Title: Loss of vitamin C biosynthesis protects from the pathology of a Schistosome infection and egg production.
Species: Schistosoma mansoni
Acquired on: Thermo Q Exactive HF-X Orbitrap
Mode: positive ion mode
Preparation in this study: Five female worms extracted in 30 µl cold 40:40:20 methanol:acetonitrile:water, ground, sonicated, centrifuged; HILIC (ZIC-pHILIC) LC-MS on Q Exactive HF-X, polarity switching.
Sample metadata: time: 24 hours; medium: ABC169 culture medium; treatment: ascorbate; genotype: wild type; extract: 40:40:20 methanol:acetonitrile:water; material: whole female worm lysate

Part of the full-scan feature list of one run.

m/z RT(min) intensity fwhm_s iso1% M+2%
425.135 1.12 3.5e6 10 24 -
532.382 1.12 3.4e6 8 32 -
856.583 1.12 3.2e6 10 - -
708.487 1.12 3.2e6 10 30 -
211.132 1.12 3.2e6 11 - -
488.356 1.12 3.1e6 10 - -
357.214 1.12 3.1e6 8 - -
488.248 1.12 3.0e6 7 - -
267.171 1.12 2.9e6 9 - -
113.059 1.12 2.9e6 11 - -
308.279 1.12 2.9e6 11 - -
139.111 1.12 2.9e6 15 - -
167.106 1.12 2.9e6 9 - -
288.180 1.12 2.9e6 12 - -
713.420 1.12 2.8e6 9 - -
243.182 1.14 7.6e6 14 31 -
858.599 1.14 6.6e6 12 54 -
830.567 1.14 5.8e6 12 56 -
585.337 1.14 4.3e6 7 32 -
335.278 1.14 4.2e6 9 - -
137.096 1.14 4.1e6 6 - -
291.252 1.14 3.3e6 12 - -
416.226 1.16 1.6e7 8 22 -
300.179 1.16 1.5e7 12 15 -
132.101 1.16 5.4e6 7 - -
804.551 1.16 4.6e6 11 53 -
374.216 1.16 4.1e6 12 - -
768.551 1.16 3.6e6 14 52 -
99.080 1.16 3.5e6 16 - -
400.253 1.16 3.4e6 10 - -
85.065 1.16 3.3e6 15 - -
794.568 1.16 3.2e6 15 - -
316.211 1.17 7.2e8 12 15 1
782.568 1.17 2.2e8 12 44 10
810.599 1.17 6.9e7 14 46 11
808.583 1.17 6.5e7 14 48 -
806.568 1.17 6.4e7 12 49 -
254.174 1.17 3.2e7 12 14 -
240.180 1.17 2.6e7 8 12 -
780.552 1.17 1.9e7 11 42 -
836.614 1.17 1.9e7 14 48 -
102.091 1.17 1.2e7 12 - -
284.206 1.17 6.2e6 9 - -
599.388 1.17 5.6e6 12 32 -
796.583 1.17 5.5e6 12 - -
376.232 1.17 4.2e6 11 - -
84.081 1.17 4.1e6 14 - -
576.409 1.17 3.7e6 9 - -
396.331 1.17 3.4e6 10 - -
834.599 1.19 2.8e7 14 46 -
832.583 1.19 1.4e7 12 50 -
860.615 1.19 5.4e6 14 52 -
223.153 1.19 3.8e6 8 - -
746.567 1.19 3.5e6 12 43 -
760.583 1.21 4.3e7 11 41 13
758.568 1.21 2.3e7 12 43 -
786.599 1.21 1.8e7 12 49 -
485.357 1.21 6.3e6 12 32 -
316.201 1.21 4.2e6 11 - -
862.630 1.21 3.9e6 14 57 -
754.536 1.21 3.8e6 12 47 -
125.096 1.21 3.6e6 11 - -
732.551 1.23 1.6e7 11 48 -
744.588 1.23 3.8e6 11 48 -
746.603 1.23 3.5e6 10 - -
244.190 1.23 2.8e6 10 - -
166.086 1.25 5.9e8 10 5 -
138.055 1.25 3.1e7 10 - -
207.112 1.25 1.8e7 9 14 -
216.122 1.25 1.4e7 9 11 -
706.536 1.25 3.9e6 10 44 -
302.159 1.25 3.6e6 8 - -
186.112 1.25 3.6e6 11 - -
768.588 1.25 2.9e6 14 - -
94.065 1.25 2.8e6 8 - -
602.373 1.25 2.8e6 8 - -
286.310 1.27 2.6e7 6 12 -
288.289 1.27 1.5e7 10 18 -
184.169 1.27 6.8e6 14 - -
316.320 1.27 6.2e6 11 22 -
255.158 1.27 5.4e6 8 16 -
212.200 1.27 5.3e6 14 - -
216.101 1.27 4.0e6 11 - -
520.331 1.27 3.5e6 6 - -
558.346 1.27 3.0e6 6 - -
258.279 1.29 9.0e8 5 16 1
216.195 1.29 1.8e7 5 - -
140.106 1.29 1.7e7 8 12 -
701.557 1.29 1.2e7 5 34 17
432.279 1.29 1.0e7 5 25 -
476.305 1.29 8.8e6 6 - -
156.138 1.29 6.6e6 6 - -
122.096 1.29 6.6e6 6 - -
146.117 1.29 5.9e6 6 - -
170.117 1.29 5.6e6 6 - -
184.073 1.29 5.1e6 11 - -
165.031 1.29 5.0e6 5 - -
217.154 1.29 4.6e6 6 - -
427.388 1.29 4.2e6 5 - -
186.148 1.29 4.0e6 6 - -
324.325 1.29 3.9e6 5 - -
86.096 1.29 3.8e6 7 - -
237.123 1.29 3.5e6 5 - -
729.589 1.29 3.0e6 7 - -
240.268 1.29 3.0e6 5 - -
142.122 1.29 3.0e6 12 - -
564.358 1.29 3.0e6 9 - -
116.107 1.29 2.9e6 7 - -
120.080 1.29 2.8e6 10 - -
230.248 1.31 1.4e9 5 13 -
487.518 1.31 4.5e7 7 28 3
550.385 1.31 3.2e7 6 30 -
371.326 1.31 2.7e7 6 - -
268.263 1.31 2.0e7 6 - -
344.227 1.31 1.4e7 5 - -
548.369 1.31 1.3e7 6 20 -
572.369 1.31 1.3e7 5 35 -
515.549 1.31 1.2e7 5 33 -
388.253 1.31 1.1e7 5 - -
399.357 1.31 9.3e6 5 17 -
480.344 1.31 8.3e6 5 - -
508.375 1.31 8.1e6 5 30 -
212.237 1.31 7.9e6 3 - -
578.416 1.31 7.1e6 5 37 -
279.169 1.31 6.5e6 3 - -
296.294 1.31 6.4e6 6 21 -
129.110 1.31 6.3e6 5 - -
283.174 1.31 6.1e6 3 - -
203.139 1.31 6.0e6 5 - -
570.354 1.31 5.6e6 5 51 -
111.116 1.31 4.9e6 5 - -
552.402 1.31 4.8e6 6 53 -
126.091 1.31 4.7e6 5 - -
568.338 1.31 4.4e6 5 - -
172.133 1.31 4.3e6 7 - -
300.201 1.31 4.1e6 3 - -
166.082 1.31 4.1e6 9 - -
158.117 1.31 3.9e6 7 - -
176.070 1.31 3.5e6 5 - -
272.258 1.31 3.3e6 5 - -
576.400 1.31 3.0e6 5 - -
496.339 1.32 2.4e8 5 20 -
524.370 1.32 1.9e8 5 23 4
522.354 1.32 5.0e7 5 26 -
343.295 1.32 3.9e7 5 - -
240.232 1.32 3.8e7 5 9 -
583.322 1.32 2.3e7 3 - -
341.304 1.32 2.2e7 5 - -
544.338 1.32 1.6e7 5 36 -
601.332 1.32 9.9e6 5 - -
438.296 1.32 9.4e6 5 - -
482.322 1.32 8.5e6 5 - -
520.339 1.32 7.7e6 3 32 -
482.359 1.32 7.6e6 3 - -
510.354 1.32 6.4e6 5 - -
160.042 1.32 5.8e6 5 - -
335.105 1.32 4.6e6 5 - -
302.195 1.32 4.4e6 5 - -
546.353 1.32 4.0e6 5 - -
464.312 1.32 3.9e6 5 - -
466.328 1.32 3.5e6 5 - -
494.323 1.32 3.0e6 3 - -
459.487 1.34 4.9e7 6 21 4
123.055 1.34 1.5e7 6 - -
258.279 1.42 6.0e7 8 - -
104.070 1.42 4.0e6 14 - -
123.055 1.57 2.3e7 7 - -
118.086 1.63 3.0e7 5 - -
181.026 1.63 2.8e6 13 - -
134.117 1.65 3.2e6 22 - -
83.060 1.76 6.9e6 28 - -
118.086 1.78 1.6e8 10 - -
118.086 1.87 3.9e8 13 - -
128.107 1.87 5.4e7 5 - -
146.980 1.89 8.6e6 6 - -
128.107 1.93 8.0e7 15 5 -
123.055 1.93 3.3e7 23 - -
212.095 1.93 2.4e7 26 5 -
216.195 1.93 3.6e6 39 12 -
118.089 1.93 3.4e6 6 - -
118.084 1.97 3.3e6 9 - -
118.086 2.03 3.7e8 7 6 -
146.980 2.08 1.0e7 9 - -
88.075 2.08 3.3e6 36 - -
123.055 2.10 3.5e7 10 - -
144.982 2.10 3.3e7 17 - -
288.289 2.10 4.4e6 19 - -
74.060 2.10 3.2e6 33 - -
118.086 2.12 4.2e8 8 - -
104.107 2.18 5.3e6 5 - -
74.096 2.18 3.1e6 15 - -
156.042 2.18 2.9e6 5 - -
118.086 2.20 3.2e8 7 - -
146.980 2.27 1.3e7 14 - -
118.086 2.29 3.5e8 12 - -
123.055 2.29 4.1e7 9 - -
127.123 2.33 3.4e6 5 - -
119.090 2.44 1.7e7 6 - -
144.982 2.46 3.6e7 28 - -
123.055 2.50 5.7e7 11 - -
